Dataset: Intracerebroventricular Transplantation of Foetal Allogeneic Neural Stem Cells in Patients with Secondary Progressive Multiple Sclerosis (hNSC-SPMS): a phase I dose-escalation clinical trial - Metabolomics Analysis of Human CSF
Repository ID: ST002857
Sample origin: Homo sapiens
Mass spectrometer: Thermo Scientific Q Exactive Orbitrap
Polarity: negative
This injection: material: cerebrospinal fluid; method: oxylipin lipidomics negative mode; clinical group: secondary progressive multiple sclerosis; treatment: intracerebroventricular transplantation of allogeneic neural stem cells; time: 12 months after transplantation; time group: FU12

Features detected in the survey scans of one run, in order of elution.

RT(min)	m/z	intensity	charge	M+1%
5.04	233.0280	2.5e4	-	-
5.04	611.1332	2.4e4	-	-
5.04	509.1005	1.1e5	1	34
5.04	307.0472	4.7e4	-	-
5.04	674.1289	2.2e4	-	-
5.04	159.0085	2.1e4	-	-
5.05	569.0677	1.0e5	1	41
5.05	433.0118	4.2e4	1	31
5.05	291.0161	2.0e4	-	-
5.06	523.0622	2.2e5	1	42
5.06	559.0389	3.6e4	1	37
5.06	342.2651	2.5e4	-	-
5.06	451.0228	1.9e4	-	-
5.07	165.0658	2.0e4	-	-
5.08	483.0409	1.1e5	1	39
5.08	507.0305	4.8e4	1	41
5.08	537.0958	4.4e4	-	-
5.08	502.3752	3.5e4	-	-
5.08	538.0966	2.6e4	-	-
5.09	531.3176	7.4e4	1	25
5.09	146.9820	3.7e4	-	-
5.10	700.0772	6.8e4	-	-
5.10	232.9244	1.6e5	-	-
5.10	240.0636	6.0e4	-	-
5.10	564.3444	3.9e4	-	-
5.10	539.0124	3.5e4	1	38
5.10	471.0245	2.8e4	-	-
5.10	582.0505	2.3e4	-	-
5.10	533.0051	2.1e4	-	-
5.11	453.0366	2.3e5	1	20
5.11	539.0935	1.8e5	1	46
5.11	671.1001	1.5e5	1	66
5.11	602.0892	1.4e5	1	43
5.11	465.0560	1.3e5	1	30
5.11	418.9588	1.1e5	1	38
5.11	306.9611	6.1e4	-	-
5.11	317.0187	2.8e4	-	-
5.11	639.1274	2.5e4	1	55
5.11	490.9985	2.4e4	-	-
5.11	637.0677	2.3e4	-	-
5.11	643.0589	2.2e4	-	-
5.11	615.1103	2.1e4	-	-
5.11	419.0509	3.0e5	1	29
5.11	509.0110	2.8e5	1	48
5.11	347.0112	1.9e5	1	24
5.11	645.0661	1.5e5	1	51
5.11	350.9698	1.1e5	1	25
5.11	305.9635	1.0e5	-	-
5.11	653.0867	8.4e4	1	35
5.11	507.0021	8.4e4	1	39
5.11	491.0905	7.7e4	1	43
5.11	731.0670	6.8e4	1	70
5.11	643.1415	6.2e4	1	57
5.11	393.0169	6.1e4	1	26
5.11	561.0571	5.1e4	1	50
5.11	627.1089	4.9e4	1	56
5.11	527.0204	4.4e4	1	46
5.11	589.0702	2.9e4	1	60
5.11	641.0172	2.8e4	-	-
5.11	638.1263	2.4e4	-	-
5.11	358.9933	2.2e4	-	-
5.11	607.0005	2.1e4	-	-
5.11	447.0816	1.9e4	-	-
5.12	671.2681	3.1e5	1	44
5.12	635.0374	1.5e5	1	51
5.12	315.0581	1.4e5	-	-
5.12	667.0483	1.2e5	1	49
5.12	699.0767	1.1e5	-	-
5.12	701.4275	1.1e5	1	42
5.12	274.9718	1.0e5	-	-
5.12	647.1091	9.5e4	1	50
5.12	725.3234	6.3e4	1	34
5.12	623.1261	6.2e4	1	49
5.12	701.0753	5.4e4	-	-
5.12	581.0483	4.3e4	-	-
5.12	698.2868	3.9e4	1	38
5.12	611.1336	3.6e4	-	-
5.12	233.9240	3.2e4	-	-
5.12	389.0586	3.2e4	-	-
5.12	576.9983	3.1e4	-	-
5.12	642.0176	2.4e4	-	-
5.12	525.0426	2.4e4	-	-
5.12	713.0535	2.3e4	-	-
5.12	689.0919	2.2e4	-	-
5.12	759.0441	2.1e4	-	-
5.12	675.0682	2.0e4	-	-
5.13	660.0280	6.6e4	1	69
5.13	691.3986	3.6e4	-	-
5.13	316.0573	2.7e4	-	-
5.13	701.1651	2.6e4	1	72
5.13	478.2940	2.0e4	-	-
5.13	659.0275	9.3e4	-	-
5.14	415.1469	2.6e4	-	-
5.14	702.0759	2.5e4	-	-
5.14	257.2123	2.3e4	-	-
5.14	333.1383	6.4e4	-	-
5.14	369.1412	6.1e4	-	-
5.15	583.2567	1.4e5	1	38
5.15	605.2386	2.4e4	-	-
5.16	224.0320	6.5e4	-	-
5.17	613.0759	4.9e4	1	49
5.17	553.0365	2.0e4	-	-
5.18	357.0141	2.5e5	1	24
5.18	573.0908	4.0e4	1	42
5.19	477.3699	2.6e4	-	-
5.20	523.0623	2.4e5	1	43
5.20	597.0813	1.5e5	1	56
5.20	271.2281	9.0e4	1	19
5.20	643.0867	5.6e4	1	55
5.20	433.0114	3.7e4	-	-
5.20	559.0390	3.5e4	1	48
5.20	299.2592	3.2e4	-	-
5.20	633.0576	3.0e4	1	47
5.20	351.2214	4.4e4	-	-
5.20	569.0677	3.5e4	1	36
5.20	374.0636	2.8e4	-	-
5.21	363.2214	1.5e5	1	20
5.22	531.3176	5.2e4	1	36
5.22	353.2160	1.9e4	-	-
5.23	733.1374	9.0e4	1	71
5.23	723.1084	1.9e4	-	-
5.24	387.0611	2.9e5	1	27
5.24	657.1605	4.2e4	-	-
5.25	373.0631	1.3e5	-	-
5.25	573.0909	6.0e4	1	42
5.28	577.1055	9.1e4	-	-
5.28	223.6764	2.1e5	-	-
5.28	582.6048	9.8e4	-	-
5.29	300.0256	2.8e5	-	-
5.29	136.0467	2.4e5	-	-
5.29	165.2609	2.3e5	-	-
5.29	301.0410	2.2e5	-	-
5.29	164.8201	2.1e5	-	-
5.29	221.0484	2.1e5	-	-
5.29	242.0386	1.7e5	-	-
5.29	321.2100	1.7e5	-	-
5.29	150.9877	1.6e5	-	-
5.29	159.9746	1.3e5	-	-
5.29	297.5815	1.3e5	-	-
5.29	226.9868	1.2e5	-	-
5.29	311.0994	1.2e5	-	-
5.29	579.6866	1.0e5	-	-
5.29	282.9944	9.4e4	-	-
5.29	133.0677	8.0e4	-	-
5.29	192.9804	7.3e4	-	-
5.29	390.0771	2.5e5	-	-
5.29	164.8177	2.2e5	-	-
5.29	239.6698	2.0e5	-	-
5.29	598.1297	1.7e5	-	-
5.29	117.0544	1.7e5	-	-
5.29	240.6645	1.5e5	-	-
5.29	167.0192	1.5e5	-	-
5.29	127.0501	1.4e5	-	-
5.29	158.9776	1.3e5	-	-
5.29	129.0545	9.7e4	-	-
5.29	265.1474	9.3e4	-	-
5.29	145.0494	8.5e4	-	-
5.29	313.4957	8.3e4	-	-
5.29	579.6746	8.2e4	-	-
5.30	639.1823	1.2e5	-	-
5.30	640.1833	8.8e4	-	-
5.30	171.0265	8.5e4	-	-
5.30	509.0639	3.0e5	-	-
5.31	449.3119	1.8e5	-	-
5.31	553.1093	1.6e5	-	-
5.31	475.3643	9.5e4	-	-
5.31	210.0659	7.8e4	-	-
5.31	391.0193	1.8e5	-	-
5.31	599.1141	9.5e4	-	-
5.33	567.0886	1.9e5	1	48
5.33	607.4697	1.3e5	-	-
5.33	495.0483	8.3e4	-	-
5.33	657.1587	8.2e4	-	-
5.33	381.0536	6.5e4	-	-
5.33	656.1601	1.1e5	-	-
5.33	433.0112	8.8e4	-	-
5.33	595.1010	8.0e4	-	-
5.33	451.0228	6.0e4	-	-
5.33	154.0863	3.6e4	-	-
5.34	432.0322	5.6e4	-	-
5.34	131.0702	3.2e4	-	-
5.34	102.9554	2.6e4	-	-
5.34	650.0906	2.3e4	-	-
5.34	299.2588	4.9e4	-	-
5.34	732.0672	4.7e4	-	-
5.34	730.1792	4.4e4	-	-
5.34	133.0396	2.0e4	-	-
5.35	301.0232	1.5e5	-	-
5.35	243.1602	2.5e4	-	-
5.36	137.0264	1.3e5	-	-
5.36	248.9601	6.8e4	-	-
5.36	162.8925	4.6e4	-	-
5.36	103.0387	8.7e4	-	-
5.36	146.9819	3.9e4	-	-
5.36	557.0596	3.4e4	1	40
5.36	433.0296	3.2e4	-	-
5.36	317.1062	2.5e4	-	-
5.36	173.1175	2.4e4	-	-
5.36	491.3593	2.0e4	-	-
5.37	600.1145	3.8e4	-	-
